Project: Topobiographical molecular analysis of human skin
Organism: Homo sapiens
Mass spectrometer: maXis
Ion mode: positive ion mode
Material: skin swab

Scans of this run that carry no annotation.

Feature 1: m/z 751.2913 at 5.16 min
# mz	Rel. Int.
439.2010	12
438.1945	31
437.1927	100
415.2108	5
337.1028	4
335.2130	4

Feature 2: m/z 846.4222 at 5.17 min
# mz	Rel. Int.
438.1968	8
437.1917	69
433.2392	12
432.2363	26
417.2200	10
416.2130	31
415.2104	100
135.0789	21
119.0854	41
107.0854	7

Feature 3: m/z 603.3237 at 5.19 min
# mz	Rel. Int.
585.3272	58
568.3167	23
567.3146	46
416.2339	25
415.2298	100
398.2254	12
397.2203	60
228.1306	16
227.1271	68
125.0957	25

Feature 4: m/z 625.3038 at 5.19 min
# mz	Rel. Int.
623.3789	57
587.3350	69
457.2033	53
337.1010	100
246.9148	49
238.9142	49
229.0912	47
227.0794	47
177.0613	49
133.1015	57

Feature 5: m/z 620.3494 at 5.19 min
# mz	Rel. Int.
586.3300	17
585.3280	33
568.3155	20
567.3201	34
416.2336	24
415.2315	100
397.2204	22
337.0920	16
228.1262	14
227.1276	36

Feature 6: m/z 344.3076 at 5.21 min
# mz	Rel. Int.
344.3127	3
327.3065	5
326.3035	11
309.2963	18
308.2937	100
278.2831	12
276.2693	4
225.2212	4
163.0741	13
105.0335	5

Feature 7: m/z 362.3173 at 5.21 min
# mz	Rel. Int.
345.3172	36
344.3136	100
326.3039	34
308.2935	23
278.2814	8
164.0785	12
163.0750	79
106.0365	10
105.0339	12
102.0557	9

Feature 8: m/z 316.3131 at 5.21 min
# mz	Rel. Int.
308.1632	8
262.2350	8
249.2761	11
237.0770	8
162.1306	8
151.0682	9
150.0590	12
149.0580	100
141.1279	9
105.0318	24

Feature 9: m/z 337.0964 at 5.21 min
# mz	Rel. Int.
335.2182	100
319.1913	13
306.7130	12
285.2261	12
255.0917	11
241.1104	16
227.1964	13
211.1227	13
152.1086	12
109.0619	12

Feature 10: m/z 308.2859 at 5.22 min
# mz	Rel. Int.
291.1916	98
290.2849	96
281.1577	53
278.2847	57
263.1146	66
249.1160	100
177.1275	55
135.1174	96
109.1041	57
105.0344	51

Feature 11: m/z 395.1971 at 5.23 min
# mz	Rel. Int.
378.1989	3
377.1964	4
273.1687	18
201.1118	15
178.0932	18
177.0905	100
129.0514	4
123.0421	4
111.0419	5
105.0328	22

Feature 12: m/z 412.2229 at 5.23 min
# mz	Rel. Int.
378.1981	4
377.1937	7
273.1688	11
201.1115	11
178.0933	12
177.0903	100
123.0428	4
105.0328	16

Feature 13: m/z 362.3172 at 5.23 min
# mz	Rel. Int.
362.3199	11
360.3110	11
344.3168	11
342.3023	25
324.2845	15
201.0342	10
164.0776	21
163.0746	100
106.0359	14
105.0331	51

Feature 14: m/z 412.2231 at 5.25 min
# mz	Rel. Int.
395.2071	3
377.1940	7
273.1685	11
201.1118	10
195.1014	4
178.0934	10
177.0902	100
123.0425	3
105.0328	14

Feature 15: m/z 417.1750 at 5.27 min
# mz	Rel. Int.
266.1776	24
266.0965	20
258.1205	24
208.1606	22
200.2428	21
147.0655	23
135.0792	21
119.0838	100
105.0682	32
102.0303	20

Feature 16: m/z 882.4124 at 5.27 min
# mz	Rel. Int.
866.4078	16
865.4088	36
433.2042	8
389.1827	8
217.1056	23
173.0820	19
156.0751	10
155.0696	100
127.0750	10
111.0441	16

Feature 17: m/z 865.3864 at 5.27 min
# mz	Rel. Int.
863.4524	25
412.2173	21
367.2135	17
217.1042	51
199.1036	30
173.0806	41
156.0745	17
155.0698	100
113.0574	17
111.0458	51

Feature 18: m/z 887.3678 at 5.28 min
# mz	Rel. Int.
885.4381	41
884.4506	100
883.4352	84
817.3258	31
741.3381	30
602.2528	27
592.5341	28
415.2381	32
300.9912	25
155.0700	24

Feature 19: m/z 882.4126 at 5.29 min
# mz	Rel. Int.
866.4020	19
865.4077	99
826.3466	16
262.1190	17
217.1056	39
173.0797	52
155.0685	100
149.0982	16
127.0746	17
111.0426	24

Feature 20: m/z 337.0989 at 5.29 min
# mz	Rel. Int.
337.1037	100
335.2180	15
323.2856	3
319.2339	3
268.3031	3
253.0856	3
163.0686	4
147.0004	3
145.0615	3
118.0798	3

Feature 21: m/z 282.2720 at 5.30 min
# mz	Rel. Int.
265.2637	21
264.2683	100
252.2680	88
247.2379	22
236.2358	18
145.1261	16
135.1207	33
126.0010	18
121.1026	16
105.0669	18

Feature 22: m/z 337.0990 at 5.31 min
# mz	Rel. Int.
337.1032	100
335.2190	13
335.1753	3
307.1691	3
284.1826	4
275.2534	4
243.1428	3
194.1454	3
113.0954	3
105.0343	3

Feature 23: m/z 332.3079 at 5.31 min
# mz	Rel. Int.
332.3127	58
315.3023	11
314.3035	26
313.2762	7
296.2956	24
279.2704	7
274.0883	7
150.0654	17
149.0600	100
105.0328	29

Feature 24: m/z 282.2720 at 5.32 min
# mz	Rel. Int.
265.2471	47
257.1277	42
252.2648	100
247.2287	49
229.2144	47
187.1101	64
174.9668	47
149.0976	45
135.1160	47
121.1018	42

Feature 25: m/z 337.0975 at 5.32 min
# mz	Rel. Int.
335.2166	100
274.1639	17
257.2452	21
243.1582	25
235.1308	18
221.1859	18
181.0544	19
175.0273	18
149.0515	18
110.1045	20

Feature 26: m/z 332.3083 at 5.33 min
# mz	Rel. Int.
332.3133	8
295.2206	6
260.1493	4
231.0633	4
171.0287	4
150.0623	6
149.0587	100
137.0945	4
105.0689	4
105.0324	22

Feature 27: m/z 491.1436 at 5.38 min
# mz	Rel. Int.
476.1078	4
475.1065	10
389.0889	4
371.0793	6
335.0982	9
334.0958	100
267.0519	4
149.0594	15
105.0328	11

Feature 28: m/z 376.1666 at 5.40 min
# mz	Rel. Int.
337.1024	7
150.0618	11
149.0587	100
105.0328	23

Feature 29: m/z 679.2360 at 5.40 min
# mz	Rel. Int.
496.8049	6
366.1359	25
365.1341	100
354.0819	6
339.1049	7
338.1087	11
337.1031	67
299.0900	6
188.1205	6
105.0302	8

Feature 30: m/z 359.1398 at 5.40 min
# mz	Rel. Int.
319.1698	5
195.0523	6
187.0639	5
185.1626	5
164.0765	12
163.0737	50
150.0633	12
149.0587	100
106.0359	8
105.0332	54

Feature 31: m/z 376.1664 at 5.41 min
# mz	Rel. Int.
359.1468	4
337.1047	6
150.0622	15
149.0592	100
105.0324	24

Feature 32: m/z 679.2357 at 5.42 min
# mz	Rel. Int.
391.0888	9
367.1503	15
366.1350	35
365.1882	8
365.1350	100
338.1100	14
337.1053	68
288.0771	7
178.8888	8
163.0699	7

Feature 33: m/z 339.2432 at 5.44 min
# mz	Rel. Int.
337.1029	100
211.1003	3

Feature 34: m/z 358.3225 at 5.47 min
# mz	Rel. Int.
340.3190	7
323.3144	11
322.3064	49
300.2843	9
292.2991	15
287.2710	8
239.2391	10
164.0772	22
163.0754	100
105.0315	41

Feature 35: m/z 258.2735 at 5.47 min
# mz	Rel. Int.
240.2735	85
217.0804	61
163.0723	100
159.1344	66
131.1111	63
125.0965	56
123.1187	66
117.0880	80
109.0992	71
103.0751	54

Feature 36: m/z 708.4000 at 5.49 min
# mz	Rel. Int.
674.3765	60
673.3783	80
602.3196	37
601.3215	58
401.2173	47
365.1342	69
273.1681	100
201.1107	56
129.0544	43
111.0436	77

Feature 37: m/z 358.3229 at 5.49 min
# mz	Rel. Int.
358.3219	10
356.2906	9
340.3160	16
323.3134	11
322.3094	24
292.2980	13
275.1458	7
164.0787	12
163.0744	100
105.0332	28

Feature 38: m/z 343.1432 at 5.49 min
# mz	Rel. Int.
322.3066	7
320.1507	7
282.2774	16
204.1042	7
174.9905	7
163.0734	100
128.0850	9
125.0921	7
121.0799	7
105.0333	26

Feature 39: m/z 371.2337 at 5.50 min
# mz	Rel. Int.
369.2084	45
304.2108	35
268.9872	35
268.2606	64
227.1269	65
189.1134	80
171.1015	77
149.0580	49
127.1099	100
125.0957	35

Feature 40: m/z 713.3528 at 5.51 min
# mz	Rel. Int.
695.4219	55
495.2526	100
406.9699	68
341.0684	55
296.1676	55
238.1065	55
209.1656	52
183.1041	59
129.0612	59
110.9720	52

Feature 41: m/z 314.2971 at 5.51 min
# mz	Rel. Int.
297.2871	9
296.2936	21
279.2836	6
245.1029	6
205.0483	7
184.0118	6
149.0582	100
123.1164	5
106.0330	6
105.0328	57

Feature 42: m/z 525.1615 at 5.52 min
# mz	Rel. Int.
523.2949	85
522.7585	85
493.3120	82
471.3459	88
471.3100	100
461.1444	79
368.1666	82
360.2823	100
338.2659	97
245.2028	91

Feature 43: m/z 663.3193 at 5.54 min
# mz	Rel. Int.
661.3652	52
430.3761	41
365.1325	97
349.2040	64
337.0995	100
309.2287	41
307.1799	43
249.1114	59
211.0968	49
169.1232	44

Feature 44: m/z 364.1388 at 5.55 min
# mz	Rel. Int.
359.1366	49
345.2417	39
343.1245	63
341.1301	100
305.1110	92
233.1810	45
219.2125	41
195.1247	51
136.1211	47
105.0354	69

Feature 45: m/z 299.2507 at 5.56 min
# mz	Rel. Int.
275.2585	20
258.2507	13
257.2456	100
239.2360	24
221.1891	8
187.1674	9
123.1143	8
121.0985	8
103.0755	10
95.0846	9

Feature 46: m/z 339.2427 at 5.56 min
# mz	Rel. Int.
337.2384	10
337.1045	100
299.1658	5
227.1843	7
226.0500	5
181.0465	6
154.9315	5
139.9588	5
129.0590	5
104.0606	6

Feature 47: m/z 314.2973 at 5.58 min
# mz	Rel. Int.
312.3202	8
297.2960	28
296.2939	100
278.2837	9
266.2796	13
150.0602	14
149.0588	74
135.1157	4
105.0337	9
97.1028	4

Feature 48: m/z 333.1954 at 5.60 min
# mz	Rel. Int.
281.1443	4
271.1570	4
227.0885	3
163.0686	4
158.9941	3
150.0626	13
149.0592	100
109.9941	5
105.0690	4
105.0319	19

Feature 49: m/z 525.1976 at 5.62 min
# mz	Rel. Int.
507.3275	83
371.6846	80
354.1757	87
337.2425	83
329.2001	97
263.0759	97
229.1454	90
211.1170	87
164.9758	87
149.0565	100

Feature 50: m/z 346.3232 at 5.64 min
# mz	Rel. Int.
329.3255	29
328.3197	100
323.2318	10
314.6677	9
311.3137	40
310.3101	47
307.0994	9
293.2891	15
164.0775	22
106.0372	21

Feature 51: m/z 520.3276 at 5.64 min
# mz	Rel. Int.
503.3364	21
262.0963	19
258.1109	24
221.1147	22
184.0735	100
163.0742	66
124.9982	30
106.0495	23
104.1065	68
98.9814	41

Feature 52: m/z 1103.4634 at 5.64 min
# mz	Rel. Int.
1101.4722	49
1100.5187	49
1100.4629	64
1099.5369	100
1098.5171	56
1082.5042	53
776.3794	47
547.2631	47
217.1061	53
155.0688	58

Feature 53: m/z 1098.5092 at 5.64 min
# mz	Rel. Int.
1081.5056	64
543.3214	66
434.1248	61
433.1959	75
262.1285	68
217.1074	86
173.0791	100
155.0724	80
147.0764	61
131.0838	98

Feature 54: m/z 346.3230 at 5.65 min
# mz	Rel. Int.
344.3393	11
329.3232	35
328.3203	100
311.3119	12
310.3095	86
285.2360	11
164.0795	14
163.0743	21
149.0588	14
119.0508	13

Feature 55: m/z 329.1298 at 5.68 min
# mz	Rel. Int.
311.1859	8
309.1690	11
286.2785	20
285.2769	14
269.2776	9
163.0749	37
149.0584	100
123.0790	8
119.0491	31
105.0327	33

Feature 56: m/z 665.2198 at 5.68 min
# mz	Rel. Int.
381.0493	9
353.1296	9
352.1219	42
351.1209	100
345.2007	10
338.1051	11
337.1032	70
257.1343	9
227.0614	11
105.0364	11

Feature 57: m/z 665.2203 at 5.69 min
# mz	Rel. Int.
468.2802	6
418.2374	6
353.1262	16
352.1250	27
351.1181	100
339.1028	8
338.1083	19
337.1040	68
335.2169	9
109.1034	7

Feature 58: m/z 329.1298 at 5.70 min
# mz	Rel. Int.
293.2001	7
286.2782	8
264.1863	7
164.0775	17
163.0741	40
150.0646	8
149.0590	100
119.0478	13
105.0710	7
105.0326	39

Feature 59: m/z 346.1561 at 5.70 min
# mz	Rel. Int.
217.1976	9
166.1268	8
164.0774	40
163.0748	100
149.0582	66
120.0539	22
119.0498	49
115.1129	9
105.0314	29
91.0522	11

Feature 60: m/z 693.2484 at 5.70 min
# mz	Rel. Int.
691.3462	14
690.4346	11
366.1406	10
365.1319	100
352.1210	17
351.1198	50
343.7358	12
213.1381	10
203.0972	11
107.0880	11

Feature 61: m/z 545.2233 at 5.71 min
# mz	Rel. Int.
543.3174	74
499.0544	67
449.1576	60
407.2751	60
396.1457	60
378.2098	60
360.2743	63
337.0993	100
333.1837	60
239.1048	60

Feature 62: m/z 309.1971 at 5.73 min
# mz	Rel. Int.
307.1796	5
293.2040	7
291.1921	18
275.1954	5
210.1502	5
194.1254	11
193.1224	100
124.0470	5
123.0451	7
105.0323	8

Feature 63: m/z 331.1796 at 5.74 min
# mz	Rel. Int.
315.1334	4
310.6705	3
294.2175	3
238.2293	4
181.1642	4
151.0622	5
149.0588	100
116.0491	4
106.0413	4
105.0322	12

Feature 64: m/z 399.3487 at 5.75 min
# mz	Rel. Int.
297.2966	25
296.2940	100

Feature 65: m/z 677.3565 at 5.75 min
# mz	Rel. Int.
515.3254	9
366.1365	29
365.1356	100
338.1048	12
337.1032	46
261.1092	12
184.0739	8
176.0732	8
163.0762	14
105.0350	13

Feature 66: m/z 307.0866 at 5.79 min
# mz	Rel. Int.
305.2059	14
292.1984	21
291.1933	100
273.1795	15
263.2000	17
171.1029	11
165.0887	19
164.0809	16
163.0745	98
153.0895	26

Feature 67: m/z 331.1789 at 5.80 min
# mz	Rel. Int.
289.1443	6
227.0613	6
195.1356	6
172.1121	6
150.0626	19
149.0584	100
129.0725	6
107.0818	7
105.0327	19
95.0836	6

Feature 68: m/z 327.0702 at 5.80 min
# mz	Rel. Int.
325.3287	30
303.2848	74
293.2425	29
289.2489	39
286.2779	87
285.2777	100
267.2723	62
233.0470	28
168.0533	38
152.0615	86

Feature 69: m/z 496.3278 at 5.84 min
# mz	Rel. Int.
478.3283	50
313.2748	34
286.1568	22
184.0724	94
163.0203	24
124.9977	69
124.0736	24
123.0790	22
104.1053	100
98.9825	23

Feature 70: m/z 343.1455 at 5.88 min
# mz	Rel. Int.
296.2967	7
241.2462	4
165.0728	7
164.0771	16
163.0742	100
152.1134	4
125.1322	5
106.0373	4
105.0710	4
105.0320	37

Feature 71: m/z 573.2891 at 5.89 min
# mz	Rel. Int.
555.4095	10
555.2836	30
537.3351	13
401.2848	13
365.1370	31
337.1071	12
335.0747	14
314.2774	17
313.2741	100
261.1061	13

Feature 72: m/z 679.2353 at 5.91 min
# mz	Rel. Int.
677.3326	12
366.1378	9
365.1349	59
353.1925	6
339.1098	7
338.1065	21
337.2005	7
337.1032	100
335.1880	13
105.0312	8

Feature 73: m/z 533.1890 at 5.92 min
# mz	Rel. Int.
531.3622	8
521.1526	6
505.1451	8
503.1331	32
391.2145	6
364.1248	12
363.1295	11
362.1251	100
163.0742	19
105.0312	23

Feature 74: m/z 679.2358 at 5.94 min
# mz	Rel. Int.
677.4154	3
367.1445	6
366.1373	17
365.1341	69
338.1059	20
337.1042	100

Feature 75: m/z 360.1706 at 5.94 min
# mz	Rel. Int.
164.0773	11
163.0754	100
105.0336	18

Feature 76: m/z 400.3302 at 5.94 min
# mz	Rel. Int.
390.2280	50
383.3268	42
367.7162	48
366.2422	54
358.1940	48
357.1498	100
341.2648	67
329.1924	54
277.2208	44
271.1534	44

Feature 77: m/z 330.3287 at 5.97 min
# mz	Rel. Int.
313.3285	20
312.3253	100
294.3163	8
282.3087	7
268.2970	7
150.0642	8
149.0590	70
123.1172	5
105.0326	13
97.0988	5

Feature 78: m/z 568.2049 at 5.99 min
# mz	Rel. Int.
385.1271	5
343.1046	3
342.1039	14
341.1011	61
194.0859	5
193.0840	61
150.0620	14
149.0586	100
106.0352	4
105.0330	35

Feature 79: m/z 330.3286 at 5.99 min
# mz	Rel. Int.
328.3226	12
313.3294	11
312.3247	59
295.3173	13
294.3112	19
269.7638	9
268.2918	13
253.2117	12
149.0583	100
105.0338	44

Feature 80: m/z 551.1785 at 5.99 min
# mz	Rel. Int.
385.1322	5
341.1004	12
194.0864	4
193.0851	37
150.0627	11
149.0592	100
105.0335	27

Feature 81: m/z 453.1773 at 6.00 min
# mz	Rel. Int.
408.8531	43
377.1980	55
357.1636	43
355.1562	45
348.1682	100
245.1183	43
177.1106	55
135.1137	43
109.1033	45
105.0326	55

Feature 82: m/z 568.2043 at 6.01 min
# mz	Rel. Int.
568.2065	6
553.3393	5
385.1255	11
342.1044	13
341.1004	69
194.0880	5
193.0846	54
150.0637	12
149.0593	100
105.0337	32

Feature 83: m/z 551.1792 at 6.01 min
# mz	Rel. Int.
527.0006	8
455.2964	9
385.1234	8
341.1030	14
241.1380	8
194.0881	14
193.0823	54
189.0433	8
149.0595	100
105.0331	21

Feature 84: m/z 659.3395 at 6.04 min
# mz	Rel. Int.
659.3351	4
489.2076	4
488.2011	6
485.2623	5
367.1378	4
366.1402	15
365.1351	100
362.1297	12
193.0555	4
163.0728	4

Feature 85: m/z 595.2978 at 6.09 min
# mz	Rel. Int.
577.3004	16
473.2729	14
401.2151	53
377.1947	59
273.1694	57
201.1112	17
178.0939	16
177.0905	100
111.0439	14
105.0330	45

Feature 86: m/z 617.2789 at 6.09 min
# mz	Rel. Int.
438.3569	19
427.1199	20
379.1999	25
362.1232	19
317.1316	23
273.1703	19
257.0718	20
178.0959	37
177.0903	99
105.0329	100

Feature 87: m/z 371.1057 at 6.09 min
# mz	Rel. Int.
369.3392	10
353.2639	10
333.1907	9
311.1016	9
295.1967	8
295.0464	20
293.0294	12
286.2777	8
163.0743	95
105.0331	100

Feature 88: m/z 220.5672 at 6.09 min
# mz	Rel. Int.
218.0687	28
215.0187	14
209.0647	100
197.0088	30
191.0565	10
179.0005	21
163.0754	27
161.9887	12
160.9905	13
105.0328	58

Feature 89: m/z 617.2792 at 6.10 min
# mz	Rel. Int.
439.3530	70
438.3518	100
403.2269	41
379.2040	40
377.1958	56
239.0708	41
178.0927	79
177.0930	60
106.0351	60
105.0315	68

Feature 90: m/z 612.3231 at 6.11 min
# mz	Rel. Int.
595.3098	34
577.2952	29
473.2696	31
401.2130	59
377.1947	62
273.1689	60
201.1105	27
177.0907	100
111.0436	25
105.0338	30

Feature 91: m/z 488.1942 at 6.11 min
# mz	Rel. Int.
457.1716	25
338.0435	25
319.1291	10
317.1304	100
275.0793	19
257.9787	13
239.9733	16
177.0902	14
163.0746	30
105.0340	18

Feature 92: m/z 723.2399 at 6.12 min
# mz	Rel. Int.
383.1072	12
382.1122	31
381.1091	100

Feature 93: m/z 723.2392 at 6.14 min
# mz	Rel. Int.
689.4734	4
556.3186	4
498.6589	4
412.2430	4
383.9460	4
383.1129	11
382.1123	21
381.1082	100
366.1430	6
365.1348	6

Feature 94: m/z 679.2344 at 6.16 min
# mz	Rel. Int.
367.1381	4
366.1382	25
365.1353	100
338.1049	7
337.1034	37

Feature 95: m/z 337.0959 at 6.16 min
# mz	Rel. Int.
335.2182	100
332.1428	50
298.0010	48
294.1763	52
275.2580	67
265.2246	50
239.2391	60
195.1273	48
175.1379	50
133.0969	46

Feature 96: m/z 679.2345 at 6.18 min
# mz	Rel. Int.
367.1393	3
366.1380	24
365.1349	100
339.1073	4
338.1058	12
337.2031	6
337.1042	40

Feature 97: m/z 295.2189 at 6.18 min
# mz	Rel. Int.
278.2199	16
277.2146	100
275.2568	15
257.2467	22
249.2196	16
231.2078	13
179.1054	17
161.1315	18
151.1106	36
107.0859	15

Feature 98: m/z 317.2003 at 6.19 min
# mz	Rel. Int.
297.1643	12
263.2352	14
235.1065	10
221.2245	11
181.1642	10
181.1000	11
150.0593	13
149.0598	100
137.0155	12
105.0339	28

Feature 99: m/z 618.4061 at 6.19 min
# mz	Rel. Int.
601.4127	26
600.4026	40
456.3707	46
439.3582	32
438.3543	100
420.3537	17
365.1410	17
337.0999	15
321.2361	38
138.0892	32

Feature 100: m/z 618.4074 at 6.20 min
# mz	Rel. Int.
601.4099	22
600.4116	32
456.3673	27
440.3627	19
439.3591	21
438.3573	100
422.3662	10
337.1018	18
321.2399	31
138.0900	18
